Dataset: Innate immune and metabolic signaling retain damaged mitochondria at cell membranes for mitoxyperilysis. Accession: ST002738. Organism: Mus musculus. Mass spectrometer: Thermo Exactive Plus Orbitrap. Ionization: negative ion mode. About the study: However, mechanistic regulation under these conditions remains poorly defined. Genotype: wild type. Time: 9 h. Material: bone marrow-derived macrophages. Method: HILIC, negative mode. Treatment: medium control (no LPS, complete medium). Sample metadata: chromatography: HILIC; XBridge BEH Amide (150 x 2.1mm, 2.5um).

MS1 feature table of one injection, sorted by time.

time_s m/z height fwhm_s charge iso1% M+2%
989 75.0084 1.9e5 14 - - -
989 269.1116 1.9e5 16 - - -
989 304.9660 1.8e5 9 - - -
989 472.0040 1.8e5 28 - - -
989 386.9461 1.5e5 16 - - -
989 128.0047 7.8e4 80 - - -
991 783.0294 7.0e5 37 1 12 42
991 797.5466 4.6e5 32 - - -
991 456.0168 3.3e5 35 - - -
991 483.0447 3.0e5 18 - - -
991 398.9815 3.0e5 32 - - -
991 642.9925 2.3e5 21 - - -
991 141.0619 2.1e5 16 - - -
991 141.0377 9.7e4 18 - - -
991 872.0413 9.0e4 23 - - -
993 234.9757 5.4e5 37 - - -
993 477.9873 4.7e5 55 - - -
993 187.1089 4.2e5 9 - - -
993 482.9800 4.0e5 16 - - -
993 865.0334 3.1e5 39 - - -
993 101.0608 2.6e5 12 - - -
993 157.1234 2.6e5 16 - - -
993 147.9465 1.9e5 12 - - -
993 65.0839 1.7e5 32 - - -
993 208.9310 9.7e4 32 - - -
993 140.9917 9.2e4 16 - - -
993 348.9662 8.3e4 16 - - -
993 82.0023 7.9e4 19 - - -
996 718.0488 7.6e5 37 1 23 -
996 867.0250 6.1e5 19 1 34 -
996 267.0984 5.9e5 12 - - -
996 141.0342 5.2e5 69 - - -
996 774.9976 5.1e5 35 - - -
996 756.0445 4.1e5 16 - - -
996 401.0418 2.5e5 14 - - -
996 693.9975 2.2e5 19 - - -
996 724.9960 2.0e5 12 - - -
996 140.9828 1.4e5 23 - - -
998 289.0804 8.4e5 9 - - -
998 349.1018 7.7e5 9 - - -
